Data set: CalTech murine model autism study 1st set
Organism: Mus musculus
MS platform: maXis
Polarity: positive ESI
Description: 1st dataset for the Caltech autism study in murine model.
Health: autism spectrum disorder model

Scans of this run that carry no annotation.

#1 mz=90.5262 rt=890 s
77.9994 / 4.8
79.0187 / 5.7
87.0042 / 100.0
88.0037 / 5.2
88.0232 / 24.2

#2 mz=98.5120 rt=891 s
77.9992 / 8.8
86.0049 / 6.9
87.0042 / 100.0
88.0065 / 2.7
90.9467 / 4.1
95.0097 / 3.5
96.0092 / 81.5
97.0093 / 6.2

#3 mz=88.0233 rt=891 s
77.0008 / 5.5
77.9992 / 27.9
86.0066 / 100.0

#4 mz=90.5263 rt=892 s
77.9997 / 6.3
79.0176 / 3.3
87.0041 / 100.0
88.0034 / 2.6
88.0234 / 8.5

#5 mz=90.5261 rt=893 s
77.9989 / 9.3
79.0180 / 2.4
87.0040 / 100.0
88.0058 / 2.1
88.0233 / 8.6

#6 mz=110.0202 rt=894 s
77.9993 / 9.4
86.0069 / 6.1
87.0041 / 100.0
90.9465 / 3.0
95.0118 / 6.9
96.0093 / 67.5
98.0147 / 5.2
99.0132 / 37.4
99.9475 / 4.2
105.0143 / 6.8
108.0179 / 2.3
110.0194 / 2.3

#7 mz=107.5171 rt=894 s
85.9448 / 12.9
85.9929 / 21.2
86.0081 / 100.0
86.9863 / 22.7
87.0048 / 18.2
88.9551 / 14.4
93.0214 / 27.3
95.0116 / 40.2
96.0125 / 43.9
97.9512 / 14.4
100.9277 / 22.7

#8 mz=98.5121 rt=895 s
77.9988 / 6.0
82.9951 / 2.7
86.0063 / 6.1
87.0043 / 100.0
90.9469 / 4.1
96.0092 / 83.2
97.0075 / 3.0

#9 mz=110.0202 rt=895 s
77.9988 / 11.4
86.0063 / 9.6
87.0042 / 100.0
95.0122 / 2.7
96.0093 / 65.1
97.0104 / 2.7
98.0148 / 5.5
99.0135 / 34.8
99.9478 / 3.8
105.0142 / 6.9
108.0183 / 2.4
110.0198 / 4.0

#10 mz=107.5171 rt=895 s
77.0007 / 21.8
79.0200 / 11.5
86.0059 / 86.5
87.0032 / 19.2
95.0125 / 100.0
96.0231 / 27.6
96.0388 / 21.2
96.0963 / 8.3
97.9351 / 12.8
97.9515 / 16.0
97.9962 / 11.5
105.0012 / 19.2

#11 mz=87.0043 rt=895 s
85.9636 / 4.6
86.0058 / 21.1
86.9596 / 6.2
87.0052 / 100.0
87.0429 / 5.9

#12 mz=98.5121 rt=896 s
77.9990 / 9.3
86.0065 / 9.0
87.0042 / 100.0
88.0037 / 2.7
90.9467 / 3.9
96.0094 / 78.5
97.0110 / 2.3

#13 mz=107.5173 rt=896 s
86.0073 / 100.0
87.0045 / 22.3
88.0278 / 28.1
88.9503 / 22.3
93.0222 / 32.2
95.0129 / 62.8
96.0105 / 22.3
105.0131 / 22.3
106.0075 / 30.6

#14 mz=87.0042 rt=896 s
86.0058 / 13.1
87.0044 / 100.0
87.0491 / 14.0
87.5029 / 22.6

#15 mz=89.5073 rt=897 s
77.9995 / 6.5
86.0065 / 6.4
87.0042 / 100.0

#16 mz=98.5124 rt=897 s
77.9989 / 10.7
86.0068 / 3.8
87.0046 / 100.0
88.0055 / 2.8
90.9481 / 5.2
95.0124 / 2.6
96.0097 / 47.8
97.0103 / 3.6

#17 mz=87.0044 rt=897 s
77.0019 / 1.3
77.9679 / 1.4
77.9981 / 7.7
81.9327 / 0.8
82.9975 / 0.8
84.9587 / 19.1
85.0095 / 1.8
85.0534 / 0.9
87.0045 / 100.0

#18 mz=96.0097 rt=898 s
77.9971 / 11.3
81.9393 / 3.9
83.0392 / 3.4
86.0069 / 38.1
87.0046 / 100.0
90.9482 / 15.9
96.0095 / 42.3

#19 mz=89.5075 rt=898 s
74.9384 / 2.8
77.9997 / 5.3
79.0188 / 7.4
82.9968 / 2.5
86.0060 / 9.4
87.0044 / 100.0

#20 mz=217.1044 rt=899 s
93.9033 / 11.0
134.9552 / 19.8
134.9762 / 10.3
138.9197 / 9.5
151.9370 / 57.9
152.9632 / 13.9
154.9475 / 12.5
158.0083 / 10.3
163.9080 / 10.6
164.9707 / 12.5
173.0035 / 12.1
178.9435 / 11.4
181.8924 / 11.4
186.9421 / 11.7
189.0618 / 13.9
192.9261 / 11.4
194.9797 / 15.4
196.9579 / 23.4
198.9236 / 11.7
212.9516 / 15.0
215.0896 / 9.9
217.1025 / 100.0

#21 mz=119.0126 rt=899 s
76.9337 / 38.4
78.9462 / 16.6
88.0236 / 21.2
89.9404 / 16.6
90.9474 / 31.8
91.9566 / 21.2
94.0041 / 19.9
99.9704 / 16.6
103.0183 / 22.5
104.9373 / 17.2
106.0229 / 25.2
107.0263 / 21.2
108.0037 / 39.1
109.9595 / 18.5
111.9672 / 35.1
113.9653 / 41.1
114.9660 / 25.2
114.9804 / 29.8
116.9713 / 100.0
117.0103 / 23.2

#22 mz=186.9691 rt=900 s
90.9458 / 18.7
101.9629 / 15.5
105.9334 / 13.1
114.9736 / 24.4
116.9725 / 19.7
117.9800 / 38.2
118.9430 / 48.7
119.9778 / 17.1
128.9518 / 26.5
129.9720 / 13.4
135.9454 / 23.7
136.9536 / 15.9
141.9582 / 17.6
145.9314 / 20.6
153.9557 / 24.4
159.9679 / 21.8
161.9681 / 16.2
162.0067 / 13.1
163.9396 / 100.0
164.9864 / 14.3
179.9821 / 15.5
181.9504 / 75.2

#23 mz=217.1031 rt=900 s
79.0218 / 8.4
82.9800 / 11.3
89.9379 / 14.5
92.9010 / 11.9
117.9708 / 8.7
130.9210 / 11.6
131.9738 / 8.4
132.9638 / 11.6
134.9596 / 17.4
142.9517 / 9.0
151.9396 / 13.2
158.9349 / 11.6
173.9823 / 10.0
176.9735 / 21.5
186.0301 / 9.6
192.9706 / 8.4
195.0291 / 11.9
196.9608 / 10.9
198.9501 / 10.0
207.9406 / 11.9
215.0802 / 9.0
217.1049 / 100.0

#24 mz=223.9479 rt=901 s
97.9677 / 57.1
98.9784 / 11.8
111.9875 / 10.9
113.9678 / 44.5
114.0392 / 10.9
114.9703 / 17.7
115.9806 / 24.0
130.0031 / 13.4
138.9781 / 16.8
141.9590 / 94.1
142.9602 / 21.4
143.9621 / 28.6
156.9649 / 15.1
157.9705 / 14.7
159.9685 / 100.0
161.9405 / 11.3
161.9703 / 16.8
179.9585 / 25.6
182.9846 / 70.2
202.9617 / 18.9
202.9963 / 13.4
212.9490 / 12.6
